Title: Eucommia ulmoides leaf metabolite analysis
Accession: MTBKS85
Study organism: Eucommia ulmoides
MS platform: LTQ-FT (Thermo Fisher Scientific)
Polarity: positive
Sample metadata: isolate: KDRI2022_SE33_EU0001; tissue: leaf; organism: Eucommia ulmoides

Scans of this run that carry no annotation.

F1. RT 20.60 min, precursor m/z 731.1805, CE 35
377.158 -> 17 / 557.153 -> 14 / 669.195 -> 6 / 685.190 -> 39 / 695.179 -> 7 / 713.175 -> 100

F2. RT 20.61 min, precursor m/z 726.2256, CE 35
273.026 -> 10 / 447.085 -> 27 / 499.124 -> 17 / 516.980 -> 33 / 690.222 -> 11 / 690.889 -> 100 / 708.831 -> 9

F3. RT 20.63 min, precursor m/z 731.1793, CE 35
377.095 -> 16 / 557.160 -> 14 / 669.166 -> 6 / 685.197 -> 35 / 695.143 -> 7 / 713.153 -> 100

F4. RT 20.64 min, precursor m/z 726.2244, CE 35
273.068 -> 10 / 447.051 -> 23 / 499.120 -> 15 / 516.973 -> 28 / 690.810 -> 100 / 708.881 -> 8

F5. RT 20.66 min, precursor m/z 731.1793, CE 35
377.095 -> 15 / 557.169 -> 16 / 669.212 -> 6 / 685.180 -> 37 / 695.167 -> 6 / 713.175 -> 100

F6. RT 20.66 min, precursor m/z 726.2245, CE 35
273.008 -> 10 / 447.056 -> 24 / 499.185 -> 17 / 516.992 -> 31 / 690.245 -> 10 / 690.892 -> 100 / 709.009 -> 9

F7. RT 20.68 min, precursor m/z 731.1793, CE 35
377.119 -> 15 / 557.123 -> 14 / 669.213 -> 6 / 685.175 -> 36 / 695.185 -> 6 / 713.159 -> 100

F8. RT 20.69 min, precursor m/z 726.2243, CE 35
273.037 -> 12 / 447.065 -> 27 / 499.094 -> 18 / 516.990 -> 33 / 690.308 -> 15 / 690.934 -> 100 / 708.807 -> 12

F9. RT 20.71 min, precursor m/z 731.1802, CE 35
377.254 -> 17 / 557.127 -> 15 / 669.168 -> 7 / 685.210 -> 35 / 695.190 -> 6 / 713.167 -> 100

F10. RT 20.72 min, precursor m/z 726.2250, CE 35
273.087 -> 10 / 447.054 -> 24 / 499.083 -> 16 / 517.046 -> 31 / 690.850 -> 100 / 708.978 -> 10

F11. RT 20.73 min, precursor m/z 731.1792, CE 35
377.148 -> 14 / 557.137 -> 14 / 669.154 -> 7 / 685.161 -> 37 / 695.177 -> 6 / 713.162 -> 100

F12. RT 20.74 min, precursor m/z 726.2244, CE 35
273.074 -> 10 / 447.018 -> 24 / 499.040 -> 15 / 516.992 -> 28 / 690.834 -> 100 / 708.778 -> 9

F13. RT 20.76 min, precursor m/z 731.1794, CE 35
377.172 -> 16 / 557.150 -> 16 / 669.277 -> 6 / 685.180 -> 38 / 695.144 -> 7 / 713.172 -> 100

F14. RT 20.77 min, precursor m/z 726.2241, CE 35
273.087 -> 12 / 447.069 -> 29 / 499.101 -> 17 / 516.964 -> 33 / 690.313 -> 17 / 690.920 -> 100 / 709.000 -> 8

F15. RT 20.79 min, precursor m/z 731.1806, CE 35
377.120 -> 15 / 557.169 -> 14 / 669.203 -> 6 / 685.159 -> 36 / 695.156 -> 7 / 713.169 -> 100

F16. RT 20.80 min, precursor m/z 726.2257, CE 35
273.002 -> 9 / 447.027 -> 23 / 499.080 -> 14 / 517.070 -> 28 / 690.830 -> 100 / 708.970 -> 8

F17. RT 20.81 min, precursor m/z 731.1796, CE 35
377.140 -> 17 / 557.140 -> 15 / 669.311 -> 6 / 685.174 -> 40 / 695.214 -> 8 / 713.137 -> 100

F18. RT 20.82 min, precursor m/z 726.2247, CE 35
273.051 -> 11 / 447.099 -> 29 / 499.072 -> 17 / 516.997 -> 32 / 690.314 -> 15 / 690.923 -> 100 / 709.002 -> 8

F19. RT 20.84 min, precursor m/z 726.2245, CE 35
273.013 -> 10 / 447.056 -> 24 / 499.130 -> 15 / 516.969 -> 29 / 690.836 -> 100 / 708.799 -> 9

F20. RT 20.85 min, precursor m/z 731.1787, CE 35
377.148 -> 17 / 557.161 -> 14 / 669.217 -> 7 / 685.181 -> 39 / 695.169 -> 7 / 713.180 -> 100

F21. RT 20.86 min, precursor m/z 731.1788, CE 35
377.205 -> 15 / 557.124 -> 15 / 669.231 -> 7 / 685.196 -> 37 / 695.164 -> 6 / 713.143 -> 100

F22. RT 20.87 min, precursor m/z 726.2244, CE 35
273.111 -> 9 / 447.148 -> 23 / 499.114 -> 15 / 517.000 -> 28 / 690.860 -> 100 / 708.934 -> 8

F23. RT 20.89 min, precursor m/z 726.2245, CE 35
273.100 -> 10 / 447.067 -> 25 / 499.099 -> 14 / 516.971 -> 29 / 690.842 -> 100 / 708.901 -> 8

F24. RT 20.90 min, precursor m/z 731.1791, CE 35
377.119 -> 16 / 557.128 -> 14 / 669.214 -> 7 / 685.201 -> 37 / 695.185 -> 6 / 713.134 -> 100

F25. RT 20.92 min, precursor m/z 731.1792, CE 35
377.225 -> 15 / 557.242 -> 14 / 669.168 -> 7 / 685.176 -> 37 / 695.270 -> 7 / 713.152 -> 100

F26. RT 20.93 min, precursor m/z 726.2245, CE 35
273.032 -> 9 / 447.052 -> 25 / 499.066 -> 13 / 517.136 -> 24 / 690.848 -> 100 / 708.801 -> 11

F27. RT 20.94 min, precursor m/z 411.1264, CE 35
185.100 -> 15 / 189.017 -> 4 / 203.049 -> 90 / 231.142 -> 18 / 249.154 -> 57 / 323.187 -> 5 / 351.214 -> 100 / 383.172 -> 4

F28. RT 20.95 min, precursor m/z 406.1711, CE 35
121.100 -> 9 / 131.094 -> 22 / 149.029 -> 35 / 191.114 -> 33 / 208.842 -> 100 / 293.105 -> 20 / 353.109 -> 83 / 370.018 -> 11 / 370.767 -> 49

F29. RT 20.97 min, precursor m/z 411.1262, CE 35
185.103 -> 16 / 189.070 -> 6 / 203.055 -> 92 / 231.141 -> 23 / 249.094 -> 65 / 323.140 -> 5 / 351.175 -> 100

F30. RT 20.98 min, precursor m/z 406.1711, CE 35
121.133 -> 10 / 131.097 -> 18 / 149.015 -> 29 / 191.067 -> 41 / 209.025 -> 100 / 293.142 -> 19 / 352.325 -> 11 / 353.029 -> 92 / 369.681 -> 8 / 370.683 -> 53
